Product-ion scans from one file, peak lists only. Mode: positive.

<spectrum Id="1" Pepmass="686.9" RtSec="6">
<MZ>669.4 668.3 627.6 629.5 667.5 599.5 639.3 655.4 641.4 625.6 560.4 550.2 628.6 654.3 585.7 597.5</MZ>
<y>1.000 0.746 0.661 0.425 0.410 0.252 0.175 0.144 0.140 0.137 0.130 0.114 0.094 0.082 0.040 0.038</y>
</spectrum>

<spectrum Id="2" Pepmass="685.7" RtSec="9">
<MZ>667.1 549.3 668.5 380.4 254.1 358.5 598.5 557.6 385.1 549.8 627.5 628.6 232.1 597.4 518.1 667.8 336.2 402.3 342.0 287.1 573.6 641.4</MZ>
<y>1.000 0.336 0.294 0.266 0.264 0.223 0.179 0.176 0.166 0.166 0.162 0.154 0.149 0.144 0.133 0.117 0.106 0.104 0.092 0.092 0.082 0.081</y>
</spectrum>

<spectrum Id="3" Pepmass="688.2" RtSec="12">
<MZ>669.5 629.6 628.6 627.6 670.5 643.6 599.6 642.5 655.5 668.5</MZ>
<y>1.000 0.575 0.497 0.483 0.324 0.209 0.145 0.132 0.058 0.057</y>
</spectrum>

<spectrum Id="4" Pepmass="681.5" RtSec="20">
<MZ>663.3 664.4</MZ>
<y>1.000 0.058</y>
</spectrum>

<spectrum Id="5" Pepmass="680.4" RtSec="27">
<MZ>663.4 621.5 662.4 661.5 622.5 511.3</MZ>
<y>1.000 0.153 0.150 0.113 0.046 0.035</y>
</spectrum>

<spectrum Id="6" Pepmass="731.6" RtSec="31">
<MZ>663.3 713.5 712.6</MZ>
<y>1.000 0.293 0.094</y>
</spectrum>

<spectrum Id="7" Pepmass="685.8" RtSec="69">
<MZ>667.3 549.8 627.6 668.3 639.4 598.4 640.6 549.2 625.4 254.0 632.0 232.0 626.6 402.7 641.4 599.5</MZ>
<y>1.000 0.362 0.346 0.281 0.135 0.115 0.111 0.106 0.073 0.058 0.055 0.052 0.052 0.049 0.046 0.031</y>
</spectrum>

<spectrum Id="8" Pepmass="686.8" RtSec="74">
<MZ>669.5 627.6 668.4 667.6 629.5 625.5 628.5 599.5 641.5 579.1 640.3 654.4 550.3 351.1 549.7 254.8 571.5 655.4</MZ>
<y>1.000 0.877 0.829 0.599 0.485 0.370 0.259 0.172 0.159 0.131 0.125 0.117 0.056 0.055 0.055 0.053 0.052 0.052</y>
</spectrum>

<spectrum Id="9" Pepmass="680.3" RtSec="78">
<MZ>663.4 661.4 662.4 621.5 619.5 617.4 647.5 623.5 649.5 620.5</MZ>
<y>1.000 0.636 0.402 0.230 0.117 0.078 0.069 0.032 0.032 0.032</y>
</spectrum>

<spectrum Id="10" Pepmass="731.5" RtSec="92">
<MZ>713.5 712.7 663.3</MZ>
<y>1.000 0.749 0.282</y>
</spectrum>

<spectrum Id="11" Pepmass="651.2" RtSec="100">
<MZ>481.4 633.5 482.4 591.4 593.4 631.6 619.5 632.5</MZ>
<y>1.000 0.378 0.229 0.193 0.172 0.146 0.134 0.111</y>
</spectrum>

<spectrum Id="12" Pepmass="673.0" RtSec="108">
<MZ>613.6 653.6 655.5 615.6 654.6 611.5 614.6 643.5 628.5 656.3 627.4 583.5</MZ>
<y>1.000 0.714 0.674 0.508 0.353 0.284 0.281 0.152 0.098 0.095 0.094 0.050</y>
</spectrum>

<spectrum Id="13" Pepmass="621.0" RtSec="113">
<MZ>603.4 561.5 563.5 601.5 559.5 531.5 602.5 575.4 499.4 562.4 447.4 545.4</MZ>
<y>1.000 0.627 0.480 0.440 0.355 0.313 0.200 0.163 0.156 0.108 0.107 0.070</y>
</spectrum>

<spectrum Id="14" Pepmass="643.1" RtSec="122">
<MZ>585.5 624.4 625.5 583.5 597.6 623.5 555.4 611.4</MZ>
<y>1.000 0.871 0.814 0.659 0.450 0.296 0.137 0.118</y>
</spectrum>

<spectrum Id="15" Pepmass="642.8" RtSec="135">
<MZ>625.5 585.6 624.4 583.5 597.5 623.5 581.5 611.4 555.5 599.5 595.4</MZ>
<y>1.000 0.961 0.717 0.501 0.390 0.307 0.287 0.180 0.169 0.144 0.105</y>
</spectrum>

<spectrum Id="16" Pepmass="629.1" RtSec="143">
<MZ>611.5 571.5 569.4 583.6 610.4 585.5 529.3</MZ>
<y>1.000 0.682 0.413 0.377 0.331 0.260 0.044</y>
</spectrum>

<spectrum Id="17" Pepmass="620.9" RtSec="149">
<MZ>603.4 563.4 561.4 559.5 601.4 602.6 575.4 499.4 531.5 545.5 533.5 451.3 562.3 505.5 487.4</MZ>
<y>1.000 0.728 0.610 0.587 0.459 0.433 0.416 0.307 0.234 0.156 0.120 0.040 0.040 0.037 0.037</y>
</spectrum>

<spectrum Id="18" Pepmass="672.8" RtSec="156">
<MZ>613.6 655.4 653.5 654.5 627.5 611.6 615.6 614.5 571.6 357.1</MZ>
<y>1.000 0.935 0.664 0.499 0.358 0.341 0.289 0.159 0.126 0.047</y>
</spectrum>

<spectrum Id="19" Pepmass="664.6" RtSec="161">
<MZ>607.2 608.2 551.2 552.2</MZ>
<y>1.000 0.381 0.197 0.091</y>
</spectrum>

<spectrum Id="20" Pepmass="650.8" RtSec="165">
<MZ>481.3 593.3 631.5 591.5 482.3 589.6 603.5 619.4 633.5 632.4 563.5</MZ>
<y>1.000 0.423 0.343 0.296 0.232 0.148 0.112 0.101 0.094 0.083 0.072</y>
</spectrum>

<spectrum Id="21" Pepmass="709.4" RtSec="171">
<MZ>663.3 664.4 691.4 607.4 689.5 608.3 649.4 690.6</MZ>
<y>1.000 0.449 0.158 0.122 0.052 0.045 0.045 0.041</y>
</spectrum>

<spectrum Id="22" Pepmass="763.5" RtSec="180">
<MZ>663.3 607.4 664.4</MZ>
<y>1.000 0.157 0.127</y>
</spectrum>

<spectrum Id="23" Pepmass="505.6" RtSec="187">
<MZ>447.4 487.4 445.4 486.4 446.4 488.4 448.4 429.4 417.3 459.4 443.5 389.3 444.4 405.3</MZ>
<y>1.000 0.872 0.338 0.222 0.213 0.201 0.191 0.138 0.120 0.086 0.073 0.053 0.048 0.046</y>
</spectrum>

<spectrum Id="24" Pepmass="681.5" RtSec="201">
<MZ>663.3 664.3</MZ>
<y>1.000 0.052</y>
</spectrum>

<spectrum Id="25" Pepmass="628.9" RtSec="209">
<MZ>611.5 571.5 569.5 583.5 610.4 609.5 541.5 567.4 584.5</MZ>
<y>1.000 0.793 0.624 0.503 0.431 0.319 0.261 0.178 0.140</y>
</spectrum>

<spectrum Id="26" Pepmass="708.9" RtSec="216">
<MZ>663.3 664.4 607.3 691.4 689.5 619.5 649.5 587.6 690.4 572.3</MZ>
<y>1.000 0.192 0.128 0.122 0.080 0.060 0.059 0.052 0.045 0.033</y>
</spectrum>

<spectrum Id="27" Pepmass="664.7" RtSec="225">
<MZ>607.2 608.2 551.2 552.3</MZ>
<y>1.000 0.456 0.204 0.125</y>
</spectrum>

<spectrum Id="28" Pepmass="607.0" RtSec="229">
<MZ>437.3 547.4 587.6 551.3 589.4 545.5 329.3 549.4 588.4 438.3 301.3 575.5 548.3</MZ>
<y>1.000 0.344 0.336 0.263 0.245 0.215 0.190 0.171 0.145 0.138 0.088 0.081 0.049</y>
</spectrum>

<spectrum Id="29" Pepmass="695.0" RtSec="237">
<MZ>525.4 663.4 635.4 526.4 675.6 649.4 677.5 676.4 664.5 637.3</MZ>
<y>1.000 0.708 0.270 0.215 0.214 0.123 0.120 0.111 0.102 0.088</y>
</spectrum>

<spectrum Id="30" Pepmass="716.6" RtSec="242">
<MZ>657.6 699.6 697.6 655.7 659.5 698.7 671.6 627.6 357.2 669.5</MZ>
<y>1.000 0.726 0.653 0.605 0.375 0.375 0.303 0.180 0.123 0.117</y>
</spectrum>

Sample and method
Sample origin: Alteromonas spp.
MS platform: LTQ FT
Preparation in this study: Samples collected on wafers and analysed by nanoDESI-MS on an LTQ FT, in two m/z ranges (100-500 and 500-2000).
Sample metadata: material: bacteria culture in medium; method: nanoDESI, m/z 500-2000
Project: Microbial Sea Water Aerosol Wafer Collection NanoDESI-MS (CAICE)
